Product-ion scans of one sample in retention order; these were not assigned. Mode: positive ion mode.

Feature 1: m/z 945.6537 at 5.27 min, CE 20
496.3393 | 9999;
497.3419 | 3083;
498.3446 | 593

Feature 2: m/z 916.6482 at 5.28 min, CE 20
87.0798 | 770;
89.0594 | 1760;
103.0753 | 1317;
133.0848 | 1405;
177.1100 | 707;
414.3036 | 891;
432.3106 | 4062;
433.3125 | 828;
450.3206 | 9999;
451.3271 | 2898;
467.3472 | 4228;
468.3054 | 2783;
468.3504 | 1284;
496.3406 | 742;
617.2539 | 901;
899.6302 | 5634;
900.6329 | 3396;
901.6423 | 1461;
916.6547 | 1450

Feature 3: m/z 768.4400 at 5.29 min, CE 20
73.0278 | 1215;
73.0639 | 1136;
87.0445 | 2075;
87.0810 | 1510;
89.0595 | 9711;
101.0601 | 1550;
101.0957 | 1448;
103.0751 | 5288;
115.1106 | 1205;
117.0912 | 1800;
129.0920 | 1126;
131.1068 | 1341;
133.0858 | 6723;
145.1214 | 1468;
147.1005 | 3999;
177.1118 | 2942;
184.0717 | 1410;
191.1278 | 4296;
205.1404 | 1637;
235.1556 | 1273;
249.1709 | 1188;
301.1182 | 8769;
302.1015 | 3713;
319.1277 | 9999;
320.1289 | 1763;
583.2579 | 3703;
750.4340 | 2267;
751.4338 | 1219

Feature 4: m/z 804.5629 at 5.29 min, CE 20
73.0281 | 1683;
87.0802 | 2446;
89.0595 | 9999;
101.0587 | 1394;
101.0963 | 1215;
103.0755 | 4753;
115.1109 | 1208;
117.0916 | 1227;
129.0919 | 1417;
133.0850 | 7118;
145.1213 | 1638;
147.1004 | 5756;
159.1384 | 1687;
177.1110 | 2983;
184.0720 | 1227;
191.1275 | 2883;
205.1414 | 1714;
301.1190 | 1509;
351.1561 | 1211;
496.3373 | 4011;
497.3451 | 1211;
583.2578 | 3066

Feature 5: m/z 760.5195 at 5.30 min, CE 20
73.0276 | 612;
73.0649 | 685;
87.0443 | 1027;
87.0805 | 1394;
89.0599 | 5756;
99.0802 | 636;
101.0596 | 615;
101.0962 | 1159;
103.0757 | 2929;
115.1123 | 613;
117.0899 | 1009;
129.0913 | 948;
131.1069 | 672;
133.0854 | 5019;
145.1207 | 912;
147.1006 | 2442;
159.1376 | 1187;
161.1152 | 636;
177.1108 | 1920;
184.0722 | 7704;
185.0754 | 685;
191.1271 | 1943;
205.1421 | 733;
301.1174 | 1210;
315.1338 | 2057;
758.5709 | 9999

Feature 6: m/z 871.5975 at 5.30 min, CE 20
87.0440 | 3340;
87.0801 | 3737;
89.0597 | 9999;
101.0599 | 2837;
103.0753 | 7280;
115.1119 | 2956;
131.1065 | 2495;
133.0853 | 8803;
147.1003 | 4912;
159.1356 | 2700;
177.1109 | 2885;
191.1256 | 3994;
496.3376 | 3071

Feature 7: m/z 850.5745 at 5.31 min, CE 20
87.0438 | 1470;
87.0801 | 1860;
89.0593 | 9999;
101.0956 | 1698;
103.0746 | 4929;
133.0857 | 6083;
145.1220 | 2412;
147.1008 | 4177;
177.1096 | 1771;
191.1276 | 2145;
205.1426 | 1482;
249.1660 | 1410

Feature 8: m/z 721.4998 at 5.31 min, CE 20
87.0438 | 1306;
87.0803 | 1321;
89.0596 | 9999;
101.0590 | 2132;
101.0965 | 1144;
103.0754 | 4738;
115.1121 | 1634;
117.0903 | 1130;
133.0853 | 7026;
145.1219 | 1330;
147.1002 | 4560;
159.1380 | 1340;
177.1110 | 3105;
191.1265 | 2739;
205.1436 | 1432;
301.1138 | 1141

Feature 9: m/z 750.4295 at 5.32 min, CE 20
89.0594 | 574;
133.0851 | 566;
301.1172 | 9999;
302.1211 | 1741;
750.4300 | 1632

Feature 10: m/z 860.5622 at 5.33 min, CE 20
85.0645 | 1440;
87.0806 | 2348;
89.0593 | 8627;
101.0587 | 2228;
101.0955 | 1643;
103.0752 | 5883;
115.1117 | 1561;
117.0907 | 2412;
131.1075 | 1593;
133.0855 | 7397;
145.1209 | 1817;
147.1015 | 3698;
161.1157 | 1472;
177.1113 | 1804;
191.1267 | 2688;
301.1161 | 1485;
393.2391 | 2466;
414.2988 | 9999;
415.3073 | 3293;
432.3112 | 8764;
433.3154 | 3095;
450.3193 | 4284;
860.5635 | 6806

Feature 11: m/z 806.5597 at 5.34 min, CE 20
73.0285 | 1163;
73.0644 | 1252;
87.0446 | 1431;
87.0809 | 1396;
89.0594 | 9999;
101.0586 | 1640;
101.0952 | 1163;
103.0755 | 4829;
115.1120 | 1616;
117.0917 | 1266;
129.0910 | 1623;
131.1064 | 1640;
133.0858 | 7958;
145.1209 | 1503;
147.1003 | 4541;
159.1370 | 1252;
177.1109 | 3254;
184.0730 | 2162;
191.1263 | 2810;
205.1427 | 1132;
235.1526 | 1129;
301.1205 | 1802;
496.3412 | 1983;
583.2525 | 1434;
804.3629 | 1095;
806.5563 | 3369

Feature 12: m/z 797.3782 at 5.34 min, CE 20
87.0443 | 469;
87.0801 | 778;
89.0597 | 2695;
101.0961 | 450;
103.0746 | 1539;
133.0854 | 1612;
147.1009 | 1082;
159.1363 | 565;
177.1113 | 633;
184.0715 | 475;
191.1272 | 673;
205.1434 | 409;
301.1147 | 433;
351.1543 | 1035;
496.3402 | 9999;
497.3426 | 2917;
498.3463 | 417

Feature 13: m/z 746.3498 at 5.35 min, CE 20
89.0598 | 1167;
103.0752 | 687;
133.0859 | 825;
147.1006 | 438;
177.1120 | 415;
299.1385 | 717;
301.1179 | 9999;
302.1213 | 621

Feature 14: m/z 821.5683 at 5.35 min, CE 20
73.0281 | 1020;
85.0646 | 923;
87.0438 | 1716;
87.0792 | 1742;
89.0595 | 7284;
101.0597 | 2279;
101.0961 | 1265;
103.0756 | 5009;
115.1106 | 1126;
117.0905 | 1583;
129.0892 | 1153;
131.1046 | 917;
133.0845 | 6996;
145.1213 | 1211;
147.1008 | 2695;
159.1372 | 1252;
177.1111 | 1412;
191.1271 | 1979;
205.1427 | 1123;
235.1513 | 970;
301.1166 | 1055;
520.3367 | 1902;
522.3571 | 5493;
523.3563 | 1271;
524.3718 | 9999;
525.3722 | 1542;
583.2515 | 2108;
821.5746 | 1506

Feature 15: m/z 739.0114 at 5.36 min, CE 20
73.0638 | 986;
85.0648 | 1041;
87.0433 | 1778;
87.0794 | 1162;
89.0596 | 9999;
101.0603 | 1261;
101.0954 | 1853;
103.0750 | 3908;
115.1112 | 1385;
117.0904 | 1302;
129.0905 | 1440;
131.1068 | 895;
133.0857 | 7602;
145.1216 | 1143;
147.1005 | 3161;
159.1386 | 1198;
161.1155 | 878;
177.1113 | 2756;
191.1260 | 2812;
205.1411 | 1000;
235.1527 | 950;
301.1198 | 3864;
302.1224 | 1454

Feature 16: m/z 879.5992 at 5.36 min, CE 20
87.0802 | 2715;
89.0596 | 9999;
101.0955 | 2942;
103.0752 | 5346;
131.1050 | 3022;
133.0849 | 9882;
147.1009 | 5639;
177.1102 | 3069;
191.1275 | 3864;
301.1178 | 2663;
414.3020 | 3139;
432.3072 | 4123;
450.3238 | 3286;
879.6058 | 2210

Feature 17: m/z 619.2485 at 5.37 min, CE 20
299.1381 | 822;
301.1174 | 9999;
302.1205 | 1398;
303.1274 | 442;
599.2489 | 597;
617.2602 | 1487

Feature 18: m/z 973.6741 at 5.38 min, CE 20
521.3436 | 417;
522.3551 | 4089;
523.3597 | 1334;
524.3705 | 9999;
525.3750 | 2412;
526.3782 | 489

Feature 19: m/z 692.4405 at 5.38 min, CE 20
87.0440 | 1803;
87.0801 | 1899;
89.0597 | 9999;
101.0589 | 2120;
101.0956 | 1510;
103.0753 | 4199;
115.1117 | 1093;
129.0897 | 1197;
133.0850 | 6518;
145.1209 | 1703;
147.1012 | 2834;
177.1112 | 2600;
191.1270 | 2193;
205.1413 | 1110;
235.1519 | 1493;
243.1332 | 3972;
244.1345 | 1280;
245.1487 | 1110;
414.2986 | 7065;
415.3040 | 2270;
432.3109 | 4663;
433.3136 | 2123;
450.3209 | 3342;
451.3210 | 1050;
692.4484 | 2636

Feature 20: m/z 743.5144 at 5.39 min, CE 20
73.0283 | 1071;
87.0442 | 1892;
87.0800 | 2300;
89.0597 | 9999;
101.0594 | 1492;
101.0962 | 1572;
103.0755 | 4218;
115.1117 | 868;
117.0899 | 1103;
129.0909 | 1260;
131.1074 | 1252;
133.0857 | 5790;
147.1008 | 4216;
159.1371 | 999;
177.1118 | 2473;
184.0717 | 839;
191.1272 | 3144;
205.1437 | 1500;
249.1697 | 970;
299.1373 | 1700;
741.5139 | 850;
743.5209 | 1069

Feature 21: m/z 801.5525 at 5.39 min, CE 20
73.0281 | 1315;
85.0645 | 1669;
87.0436 | 2046;
87.0803 | 2152;
89.0592 | 9999;
101.0600 | 1774;
101.0953 | 2228;
103.0756 | 4570;
115.1117 | 1330;
117.0909 | 1476;
129.0894 | 1810;
131.1051 | 1791;
133.0851 | 7997;
145.1216 | 1437;
147.1002 | 5175;
159.1375 | 1076;
161.1172 | 1529;
177.1123 | 2367;
184.0726 | 1033;
191.1267 | 2793;
205.1417 | 1493;
301.1164 | 1089;
351.1545 | 4868;
352.1559 | 1361;
496.3394 | 2038;
497.3386 | 1162;
799.3904 | 1400

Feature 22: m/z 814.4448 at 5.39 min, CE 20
73.0282 | 635;
85.0652 | 713;
87.0437 | 592;
87.0803 | 1039;
89.0594 | 4262;
101.0591 | 791;
101.0952 | 511;
103.0756 | 1670;
115.1117 | 429;
129.0911 | 938;
131.1062 | 635;
133.0856 | 3166;
145.1225 | 817;
147.1001 | 2346;
177.1121 | 1142;
184.0715 | 746;
191.1266 | 954;
205.1424 | 561;
221.1375 | 431;
235.1534 | 474;
301.1164 | 729;
496.3398 | 9999;
497.3444 | 2820;
498.3446 | 660;
812.5593 | 446;
812.5767 | 619;
812.6128 | 431;
812.7660 | 554

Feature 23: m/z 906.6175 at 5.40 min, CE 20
87.0802 | 2456;
89.0601 | 4885;
103.0760 | 2837;
115.1122 | 1429;
117.0903 | 1599;
131.1049 | 1385;
133.0856 | 4182;
145.1215 | 1589;
147.1008 | 2282;
177.1102 | 2038;
191.1268 | 1918;
414.3008 | 1838;
432.3070 | 1697;
496.3411 | 9999;
497.3397 | 2802;
609.3267 | 5380;
610.3342 | 2651;
903.6260 | 1625;
904.6340 | 1581;
906.6212 | 1456

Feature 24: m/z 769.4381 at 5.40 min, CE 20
85.0642 | 612;
87.0440 | 814;
87.0813 | 767;
89.0596 | 5244;
101.0591 | 820;
101.0966 | 702;
103.0755 | 3315;
117.0906 | 718;
129.0903 | 857;
131.1066 | 980;
133.0851 | 3950;
147.1016 | 2269;
159.1374 | 1148;
161.1163 | 641;
177.1110 | 1682;
182.0795 | 581;
184.0734 | 602;
191.1266 | 1065;
205.1425 | 758;
301.1172 | 7314;
302.1032 | 3088;
319.1286 | 9999;
320.1305 | 2375;
450.3216 | 582;
583.2584 | 1106;
750.4313 | 1127;
751.4368 | 1028;
767.5370 | 591

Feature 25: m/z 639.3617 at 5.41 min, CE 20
89.0596 | 1094;
133.0830 | 856;
173.1154 | 1045;
190.0486 | 9999;
191.0529 | 1197;
191.1274 | 1025;
301.1187 | 957;
414.3026 | 789;
432.3072 | 907;
450.3246 | 831;
639.3631 | 1149

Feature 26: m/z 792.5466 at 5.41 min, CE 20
73.0650 | 618;
85.0638 | 548;
87.0436 | 865;
87.0803 | 1186;
89.0593 | 5473;
101.0598 | 759;
101.0961 | 943;
103.0753 | 2413;
115.1108 | 596;
117.0909 | 1383;
129.0890 | 723;
131.1059 | 768;
133.0852 | 3955;
143.1066 | 547;
145.1208 | 531;
147.1004 | 3100;
159.1370 | 634;
161.1170 | 545;
177.1113 | 971;
184.0733 | 920;
191.1276 | 1571;
205.1431 | 1157;
235.1537 | 718;
301.1175 | 651;
496.3386 | 9999;
497.3422 | 1566;
792.5496 | 687

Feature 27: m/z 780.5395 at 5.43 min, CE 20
73.0278 | 750;
73.0638 | 1030;
85.0644 | 1009;
87.0431 | 1523;
87.0804 | 1872;
89.0592 | 9999;
101.0591 | 1511;
101.0951 | 1212;
103.0750 | 4487;
115.1108 | 1369;
117.0905 | 1964;
129.0906 | 1744;
131.1061 | 981;
133.0854 | 8041;
143.1054 | 757;
145.1205 | 1643;
147.1008 | 3444;
159.1373 | 1181;
161.1163 | 1059;
177.1104 | 2422;
184.0727 | 5288;
191.1269 | 2301;
205.1412 | 1705;
301.1189 | 853;
333.1439 | 2724;
496.3394 | 1554;
778.0408 | 767;
780.5424 | 2228

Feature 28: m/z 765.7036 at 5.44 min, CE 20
73.0641 | 918;
87.0433 | 791;
87.0797 | 700;
89.0593 | 6347;
101.0593 | 1355;
101.0969 | 762;
103.0751 | 2817;
115.1116 | 702;
117.0912 | 1101;
129.0900 | 829;
133.0855 | 5322;
145.1219 | 1042;
147.1013 | 3088;
159.1375 | 859;
161.1168 | 651;
177.1110 | 2151;
184.0740 | 732;
191.1270 | 1847;
205.1422 | 655;
301.1176 | 5756;
302.1033 | 2839;
315.1337 | 1795;
316.1381 | 1009;
319.1277 | 9999;
320.1317 | 1614;
750.4363 | 1224;
763.3657 | 690;
763.5256 | 794

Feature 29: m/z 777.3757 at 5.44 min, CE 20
73.0648 | 812;
85.0639 | 1051;
87.0437 | 1328;
87.0802 | 1865;
89.0596 | 9999;
101.0596 | 1946;
101.0955 | 1774;
103.0756 | 5537;
115.1112 | 1285;
117.0904 | 1848;
129.0904 | 1551;
131.1060 | 1214;
133.0854 | 9154;
145.1211 | 1317;
147.1009 | 4211;
159.1374 | 1260;
161.1167 | 1046;
177.1114 | 2702;
184.0721 | 1758;
191.1266 | 2030;
205.1415 | 795;
235.1554 | 1036;
249.1678 | 792;
774.5588 | 802;
775.0352 | 939;
775.2012 | 845;
775.5390 | 914;
777.3792 | 797

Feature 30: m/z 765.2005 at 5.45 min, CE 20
73.0643 | 923;
85.0646 | 958;
87.0437 | 1395;
87.0798 | 1376;
89.0592 | 8534;
101.0599 | 1258;
101.0960 | 1141;
103.0751 | 4357;
115.1113 | 913;
117.0902 | 1155;
129.0911 | 1124;
131.1067 | 788;
133.0857 | 7065;
145.1201 | 1198;
147.1004 | 3484;
159.1369 | 1128;
161.1165 | 1143;
177.1109 | 2093;
184.0730 | 833;
191.1264 | 2622;
205.1424 | 1020;
301.1175 | 6098;
302.1025 | 2561;
315.1344 | 2053;
316.1389 | 853;
319.1282 | 9999;
750.4376 | 1305;
763.1993 | 773

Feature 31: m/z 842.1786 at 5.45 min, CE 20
87.0438 | 2571;
87.0794 | 2462;
89.0594 | 9213;
101.0593 | 2095;
101.0963 | 1545;
103.0752 | 5112;
115.1113 | 1650;
117.0905 | 1814;
131.1054 | 2290;
133.0859 | 7792;
145.1211 | 2491;
147.1017 | 4006;
159.1377 | 1257;
161.1181 | 1728;
177.1113 | 3501;
191.1258 | 3296;
205.1405 | 1728;
235.1520 | 1362;
301.1162 | 1706;
496.3452 | 1276;
522.3554 | 4130;
524.3696 | 9999;
525.3752 | 2585;
583.2548 | 2798;
584.2614 | 1672;
838.9738 | 1335;
839.5811 | 1549;
842.1711 | 1321

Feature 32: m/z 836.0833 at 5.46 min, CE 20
73.0278 | 2136;
73.0639 | 1971;
85.0648 | 1323;
87.0433 | 1638;
87.0797 | 3357;
89.0594 | 9999;
101.0600 | 2876;
101.0960 | 2029;
103.0754 | 4895;
115.1120 | 1299;
117.0915 | 1614;
129.0896 | 2010;
131.1054 | 2232;
133.0856 | 9691;
145.1221 | 2125;
147.1005 | 5283;
159.1372 | 2301;
161.1151 | 1732;
177.1105 | 4060;
191.1269 | 3183;
205.1402 | 1610;
301.1180 | 1384;
520.3367 | 2149;
522.3538 | 2729;
583.2548 | 3183;
833.1797 | 1234;
833.3685 | 1256;
833.5736 | 1438

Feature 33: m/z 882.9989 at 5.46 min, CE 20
73.0276 | 1903;
73.0646 | 1831;
87.0437 | 2041;
87.0800 | 2578;
89.0593 | 9486;
101.0593 | 2406;
101.0965 | 1864;
103.0755 | 5849;
117.0900 | 2356;
131.1058 | 3640;
133.0852 | 9999;
145.1227 | 2727;
147.1012 | 4777;
159.1359 | 1764;
177.1105 | 4514;
191.1265 | 2881;
301.1203 | 1941;
414.2983 | 5722;
415.3063 | 1969;
417.2407 | 2400;
432.3105 | 7172;
433.3145 | 1958;
450.3238 | 2986;
880.3984 | 1770

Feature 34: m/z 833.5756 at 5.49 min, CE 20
73.0648 | 1465;
85.0653 | 1769;
87.0438 | 2217;
87.0800 | 2527;
89.0593 | 9799;
101.0600 | 2688;
101.0954 | 2311;
103.0748 | 5844;
115.1111 | 1444;
117.0903 | 2563;
129.0905 | 2622;
131.1068 | 2262;
133.0852 | 9999;
145.1213 | 1961;
147.1002 | 6015;
159.1370 | 1339;
161.1162 | 1224;
177.1117 | 3723;
184.0726 | 1105;
191.1263 | 4172;
205.1419 | 2282;
235.1534 | 1273;
293.1956 | 1217;
524.3698 | 2055;
831.3997 | 1084;
831.5768 | 1266;
833.5770 | 3545

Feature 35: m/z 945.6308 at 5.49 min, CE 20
496.3387 | 9999;
497.3418 | 2673;
498.3473 | 481

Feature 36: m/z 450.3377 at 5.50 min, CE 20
76.0389 | 957;
158.0798 | 690;
201.1628 | 516;
321.2574 | 672;
337.2735 | 653;
339.2691 | 1379;
340.2717 | 514;
414.3002 | 9999;
415.3034 | 2463;
416.3054 | 432;
432.3112 | 3178;
433.3143 | 887

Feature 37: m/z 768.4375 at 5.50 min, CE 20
87.0435 | 884;
87.0804 | 1832;
89.0594 | 9999;
101.0594 | 1672;
101.0963 | 1006;
103.0755 | 5097;
115.1111 | 1802;
117.0899 | 1520;
129.0904 | 1471;
131.1064 | 1101;
133.0849 | 7655;
145.1217 | 1216;
147.1014 | 4528;
159.1373 | 976;
161.1165 | 1235;
177.1104 | 3091;
184.0727 | 2103;
191.1270 | 2417;
205.1422 | 1943;
235.1534 | 1019;
301.1169 | 6386;
302.0988 | 1883;
302.1205 | 1265;
319.1288 | 9931;
320.1318 | 1606;
750.4312 | 1085;
765.6995 | 962;
768.4464 | 896

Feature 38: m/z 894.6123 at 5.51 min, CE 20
73.0278 | 635;
87.0440 | 687;
87.0805 | 733;
89.0595 | 3506;
101.0596 | 529;
101.0965 | 779;
103.0746 | 1986;
115.1124 | 517;
117.0912 | 877;
129.0906 | 520;
131.1067 | 800;
133.0856 | 2678;
145.1210 | 915;
147.1005 | 1681;
159.1362 | 752;
177.1119 | 987;
191.1274 | 1313;
205.1453 | 685;
235.1547 | 637;
301.1183 | 882;
414.3009 | 6225;
415.3061 | 731;
432.3103 | 9999;
433.3126 | 661;
450.3215 | 7533;
451.3195 | 778;
891.6096 | 854;
894.6219 | 1262

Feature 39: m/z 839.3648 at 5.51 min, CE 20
73.0284 | 1212;
87.0440 | 2235;
87.0799 | 2802;
89.0592 | 9999;
101.0597 | 1604;
101.0960 | 1659;
103.0754 | 4643;
115.1125 | 1236;
117.0910 | 2219;
129.0901 | 1990;
131.1061 | 1788;
133.0852 | 6889;
145.1227 | 1378;
147.1004 | 4431;
159.1369 | 1263;
161.1152 | 1131;
177.1113 | 2455;
191.1268 | 3171;
205.1444 | 1626;
235.1530 | 1092;
496.3382 | 1345;
520.3392 | 1405;
522.3564 | 4585;
523.3630 | 1698;
524.3703 | 5991;
525.3759 | 1206;
583.2565 | 1653;
836.5816 | 1809

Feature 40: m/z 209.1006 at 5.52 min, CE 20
103.0381 | 9999

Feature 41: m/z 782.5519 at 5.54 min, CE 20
73.0280 | 733;
85.0653 | 565;
87.0438 | 1044;
87.0805 | 1031;
89.0594 | 7841;
101.0593 | 1313;
101.0969 | 956;
103.0753 | 3152;
115.1112 | 804;
117.0903 | 1340;
129.0906 | 859;
133.0856 | 4968;
145.1224 | 1216;
147.1006 | 3391;
159.1370 | 810;
161.1158 | 1036;
177.1102 | 1864;
184.0726 | 9999;
191.1267 | 2484;
205.1423 | 804;
235.1529 | 717;
249.1677 | 709;
496.3375 | 726;
780.2146 | 620;
780.3399 | 632;
780.3703 | 864;
780.5455 | 1248;
780.8749 | 592

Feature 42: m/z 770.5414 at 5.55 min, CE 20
73.0646 | 1282;
87.0435 | 2551;
87.0805 | 2162;
89.0595 | 9999;
101.0599 | 1598;
101.0949 | 1720;
103.0754 | 5458;
115.1111 | 1454;
117.0898 | 1887;
129.0897 | 1210;
131.1068 | 1225;
133.0854 | 9862;
145.1206 | 1454;
147.1004 | 4768;
161.1164 | 1738;
177.1117 | 3781;
184.0720 | 2863;
191.1273 | 3271;
205.1425 | 1330;
235.1534 | 1197;
301.1202 | 1225;
319.1285 | 2479;
767.8673 | 1082;
768.0304 | 1354;
768.2025 | 1566;
768.5367 | 1312;
768.5879 | 1848;
768.7391 | 972

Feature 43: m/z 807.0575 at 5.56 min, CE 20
73.0281 | 1069;
73.0651 | 1280;
87.0435 | 1313;
87.0798 | 2502;
89.0595 | 9999;
101.0597 | 1971;
101.0955 | 1720;
103.0753 | 5463;
115.1111 | 1431;
117.0902 | 1667;
129.0911 | 1299;
131.1053 | 1340;
133.0854 | 8168;
145.1206 | 1081;
147.1008 | 4235;
159.1376 | 1056;
161.1153 | 1443;
177.1112 | 2863;
184.0720 | 4670;
191.1269 | 2649;
205.1431 | 1438;
235.1543 | 1421;
249.1684 | 1004;
496.3392 | 4101;
497.3428 | 1460;
522.3517 | 1061;
524.3684 | 1761;
804.5593 | 1111

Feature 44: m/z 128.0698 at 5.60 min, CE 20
84.0434 | 9999

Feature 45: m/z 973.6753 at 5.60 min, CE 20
480.3415 | 475;
482.3553 | 638;
496.3395 | 3049;
497.3458 | 1105;
508.3757 | 460;
522.3549 | 4892;
523.3563 | 1644;
524.3702 | 9999;
525.3748 | 2619;
526.3768 | 563;
973.6794 | 454

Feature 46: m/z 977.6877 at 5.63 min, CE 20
480.3446 | 359;
482.3604 | 1042;
483.3678 | 254;
496.3397 | 3755;
497.3440 | 1111;
498.3494 | 151;
508.3720 | 174;
510.3555 | 515;
510.3956 | 151;
511.3553 | 152;
522.3548 | 217;
524.3709 | 802;
525.3758 | 518;
975.6780 | 3730;
977.6888 | 9999

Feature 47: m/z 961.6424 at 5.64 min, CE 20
496.3394 | 9999;
497.3424 | 3125;
498.3451 | 505;
524.3710 | 644;
961.6467 | 1052

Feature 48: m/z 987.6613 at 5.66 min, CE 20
104.1069 | 412;
496.3398 | 6484;
497.3445 | 1183;
520.3405 | 1899;
521.3419 | 728;
522.3552 | 6357;
523.3600 | 1819;
524.3705 | 9999;
525.3733 | 2978;
526.3785 | 586;
599.4400 | 867;
987.6666 | 1088

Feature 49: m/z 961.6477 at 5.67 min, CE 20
496.3398 | 9999;
497.3431 | 2556;
498.3452 | 490;
524.3713 | 624;
961.6483 | 1704

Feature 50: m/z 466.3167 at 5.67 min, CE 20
76.0393 | 983;
86.0966 | 633;
104.1068 | 9574;
105.1105 | 498;
158.0802 | 933;
184.0724 | 9940;
213.1631 | 451;
227.1422 | 602;
294.3147 | 471;
319.2416 | 933;
337.2521 | 3003;
338.2549 | 753;
412.2840 | 9999;
413.2884 | 3051;
414.2996 | 1982;
415.3043 | 637;
430.2957 | 5756;
431.2994 | 1533;
432.3070 | 1053;
448.3065 | 2380;
449.3072 | 646;
450.3040 | 782;
464.3129 | 944;
466.3201 | 3527

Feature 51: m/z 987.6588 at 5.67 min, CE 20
496.3389 | 5122;
497.3416 | 1123;
520.3386 | 1927;
521.3425 | 736;
522.3547 | 6000;
523.3588 | 1882;
524.3704 | 9999;
525.3746 | 2883;
526.3791 | 534;
599.4373 | 612;
987.6557 | 877

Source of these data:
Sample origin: Homo sapiens
Mass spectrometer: Bruker Impact II QqTOF
Material: serum
Method: HILIC; SeQuant ZIC-pHILIC Column; Bruker Impact II QqTOF
Clinical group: decompensated NAFLD-related cirrhosis
This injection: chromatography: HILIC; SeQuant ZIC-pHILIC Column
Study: Cirrhosis-related metabolomics study
Accession: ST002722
